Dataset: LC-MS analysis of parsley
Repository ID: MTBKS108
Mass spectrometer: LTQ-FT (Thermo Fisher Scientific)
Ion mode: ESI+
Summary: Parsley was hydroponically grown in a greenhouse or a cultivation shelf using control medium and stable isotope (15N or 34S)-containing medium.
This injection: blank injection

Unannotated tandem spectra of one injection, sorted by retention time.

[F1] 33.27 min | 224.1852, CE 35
182.9313/60, 205.9676/7, 207.0655/100, 208.0187/4

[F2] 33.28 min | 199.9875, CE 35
158.8904/100, 182.0468/4, 183.0945/3

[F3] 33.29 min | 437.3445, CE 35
148.9097/6, 150.1069/5, 267.1140/3, 390.9164/16, 391.9911/100
418.8865/4, 430.9449/7

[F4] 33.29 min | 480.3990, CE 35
198.2105/27, 328.7673/54, 367.0352/14, 388.0599/26, 394.2511/19
420.2362/17, 421.0110/28, 435.0240/20, 439.1592/24, 444.2780/20
458.4001/31, 459.8325/31, 462.1638/100, 463.3212/63

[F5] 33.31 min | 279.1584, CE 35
149.0332/32, 167.0406/6, 204.2210/22, 204.8930/100, 233.0858/5
261.0589/9

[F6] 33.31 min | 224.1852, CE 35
178.0831/4, 182.9385/76, 200.8421/6, 206.2438/13, 207.1041/100
208.0342/10

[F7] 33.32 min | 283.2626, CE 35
81.0559/5, 93.1000/3, 94.9260/21, 96.9976/9, 107.1112/3
108.9300/15, 110.9415/5, 113.0023/3, 120.9728/12, 123.0545/9
135.0886/13, 136.9672/4, 149.1751/16, 151.1207/5, 155.0444/4
163.1475/8, 165.1207/7, 168.8913/5, 177.1691/4, 185.0314/4
191.1301/4, 199.1446/4, 211.1090/3, 227.0829/6, 241.2328/8
247.2263/50, 251.1253/4, 265.2205/100, 266.9137/3

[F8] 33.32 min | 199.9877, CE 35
111.0952/4, 158.9444/100, 182.1049/5, 183.0527/4

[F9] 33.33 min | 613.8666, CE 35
281.0452/100, 358.0361/27, 544.6009/37, 554.6446/46, 571.9939/18
595.5292/15, 596.7145/25

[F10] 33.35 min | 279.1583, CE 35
149.0356/28, 167.0746/7, 204.8313/100, 223.0431/4, 243.0467/4
261.1024/12

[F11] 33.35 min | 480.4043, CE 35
200.8808/15, 220.0169/21, 366.1987/21, 381.9423/23, 399.2421/39
417.5081/43, 433.8596/100, 435.2032/47, 436.2813/29, 437.3986/26
444.4186/31, 463.0914/39

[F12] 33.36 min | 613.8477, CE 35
305.1408/21, 357.1020/36, 517.0735/42, 554.6454/44, 567.7491/100
569.0383/48, 585.9011/59, 595.5191/15

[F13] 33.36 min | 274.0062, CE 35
83.0096/12, 120.8342/15, 128.9419/29, 136.9386/14, 145.1313/7
146.0388/21, 147.1092/18, 149.1400/100, 163.1820/66, 164.1344/21
177.1436/33, 178.1285/19, 185.2367/25, 186.0552/11, 187.9255/14
190.0318/48, 199.0718/13, 200.8810/20, 201.9075/32, 203.1922/71
228.0329/47, 233.1768/21, 238.1104/15, 245.7404/32, 250.8591/7
255.2504/74, 255.9705/42, 257.0329/58, 258.9095/9

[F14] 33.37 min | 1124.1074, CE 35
878.3335/42, 1013.0038/100, 1105.6897/66, 1106.7688/47

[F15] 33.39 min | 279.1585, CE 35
148.9771/26, 166.9995/4, 201.0664/3, 204.7996/100, 237.7874/4
261.1583/9

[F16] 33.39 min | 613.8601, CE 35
358.3513/27, 375.1441/22, 472.0100/100, 554.2782/28, 571.5652/31
595.8417/58

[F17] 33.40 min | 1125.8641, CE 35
1106.2875/100

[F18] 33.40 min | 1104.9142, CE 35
891.7338/32, 1058.7983/100

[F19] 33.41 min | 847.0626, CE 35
375.8143/59, 800.6757/28, 810.2049/100, 828.4206/45

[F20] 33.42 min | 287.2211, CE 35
110.9607/16, 122.9830/18, 125.0497/13, 148.0502/4, 149.1206/18
161.1220/16, 171.0261/8, 174.8807/66, 183.0496/4, 186.7807/12
189.0980/11, 192.9648/9, 198.9795/51, 201.9646/10, 222.9644/36
225.0043/48, 225.8362/9, 229.1662/17, 231.1618/28, 241.0340/15
242.1464/3, 245.9976/12, 247.0718/13, 258.8065/3, 269.1473/100
269.8264/22, 271.0238/4, 275.2321/10

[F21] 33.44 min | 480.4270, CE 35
205.0161/33, 301.0862/13, 343.2870/7, 348.3669/19, 390.2163/20
414.8746/8, 419.7635/7, 421.1028/8, 422.3561/12, 434.0159/14
435.9800/18, 444.8071/8, 453.5444/12, 462.9317/100, 464.2226/8
464.9829/10

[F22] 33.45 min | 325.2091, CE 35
268.0844/52, 269.2087/100, 307.1264/3

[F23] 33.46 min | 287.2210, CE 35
111.1509/8, 115.0657/6, 119.1548/6, 124.9470/24, 146.0939/5
147.1624/8, 155.1142/4, 163.0695/26, 164.1074/26, 169.1208/24
174.9368/73, 181.0292/20, 185.0826/14, 188.8968/26, 199.2299/5
212.2173/5, 217.0483/11, 223.0253/83, 225.0358/67, 229.1186/5
231.2268/13, 241.1870/8, 243.0121/15, 245.3087/55, 246.1993/17
246.9952/8, 251.2229/14, 259.0572/59, 269.2953/100, 272.1189/8

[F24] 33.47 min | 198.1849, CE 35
66.8974/25, 68.9019/46, 70.9284/18, 72.0171/19, 79.0136/28
80.9560/44, 82.0764/5, 82.8894/100, 84.1046/4, 85.9990/18
93.0288/46, 95.0213/45, 96.0569/8, 96.9804/92, 99.8695/32
106.9909/63, 109.0033/11, 110.8928/50, 113.9573/33, 121.0869/56
123.0706/4, 124.1176/10, 125.0140/28, 127.9814/29, 135.0207/11
137.0581/4, 137.9972/4, 139.0683/12, 141.9801/18, 156.1338/15
156.9870/7, 163.1599/16, 180.1340/26, 181.0857/8

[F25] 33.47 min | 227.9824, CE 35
183.1160/3, 186.9102/100, 191.0922/4, 209.1770/9, 210.0707/8

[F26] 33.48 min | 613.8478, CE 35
224.0562/62, 321.0560/37, 500.2027/100, 515.1448/51, 567.3259/84
568.4581/56, 594.9741/48, 602.1255/51

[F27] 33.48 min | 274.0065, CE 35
92.9815/9, 120.9362/18, 147.0862/8, 149.1111/46, 161.0094/10
163.1200/41, 164.2116/24, 174.1376/14, 175.1077/5, 189.1326/6
190.9571/6, 203.1863/32, 211.1881/22, 215.2489/19, 215.9148/11
228.2148/20, 231.9870/19, 232.7924/81, 238.1062/7, 238.8151/11
255.1873/81, 256.2819/100, 256.9349/56

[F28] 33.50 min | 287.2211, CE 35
110.8843/12, 124.9801/21, 139.1579/7, 173.1386/6, 174.9970/28
177.0550/13, 184.9987/5, 189.2397/8, 197.1736/4, 198.2372/9
199.2090/20, 217.2740/6, 223.0100/25, 225.0137/55, 229.1603/7
231.1704/3, 232.0667/11, 241.0058/16, 245.1027/9, 245.8777/12
249.1469/6, 251.2670/3, 269.2962/100

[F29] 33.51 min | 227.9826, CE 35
186.8846/100, 191.2101/4, 209.0850/11, 210.0777/15

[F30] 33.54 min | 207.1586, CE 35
89.0075/23, 133.0627/47, 145.0519/33, 151.0299/100, 165.8652/3
189.0449/10

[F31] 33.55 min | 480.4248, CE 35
194.8254/54, 243.2309/37, 353.1353/30, 422.7131/36, 434.8605/17
444.9608/24, 449.2260/50, 461.8032/100, 462.7230/78, 463.7731/11

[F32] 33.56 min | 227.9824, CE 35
186.8468/100, 209.2391/11, 210.0315/9

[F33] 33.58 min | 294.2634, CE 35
230.7998/4, 249.0708/100, 253.0443/4, 276.0907/4

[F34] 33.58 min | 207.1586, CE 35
88.9220/21, 123.0718/3, 133.0229/50, 145.0632/38, 151.0635/100
189.1149/9

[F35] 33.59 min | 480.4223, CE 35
234.9495/13, 306.1717/28, 314.3658/7, 315.3406/22, 333.0668/15
359.9834/34, 373.2064/32, 388.2719/18, 399.2099/21, 399.9660/10
426.8046/27, 433.9413/19, 439.1029/100, 451.1508/49, 463.2787/25
465.1647/40

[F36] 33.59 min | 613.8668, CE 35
309.0880/58, 357.2425/72, 525.8101/25, 567.5070/53, 595.6607/100

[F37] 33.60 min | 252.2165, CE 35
151.0033/4, 182.1297/3, 207.1628/100, 210.8703/25, 233.9801/16
234.9653/7, 236.0709/3

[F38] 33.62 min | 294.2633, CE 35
249.0630/100, 252.9623/3, 276.0688/3

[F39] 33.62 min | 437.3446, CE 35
149.1247/3, 377.7462/4, 391.2179/32, 392.0217/100, 395.8620/3

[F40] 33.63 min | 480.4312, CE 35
210.1805/22, 287.3479/25, 301.3073/98, 339.1465/38, 350.1082/14
384.9721/27, 413.3734/36, 417.0367/100, 422.1879/32, 434.8642/17
441.8947/30, 456.3089/69, 461.6738/36, 463.1263/52, 471.9846/53
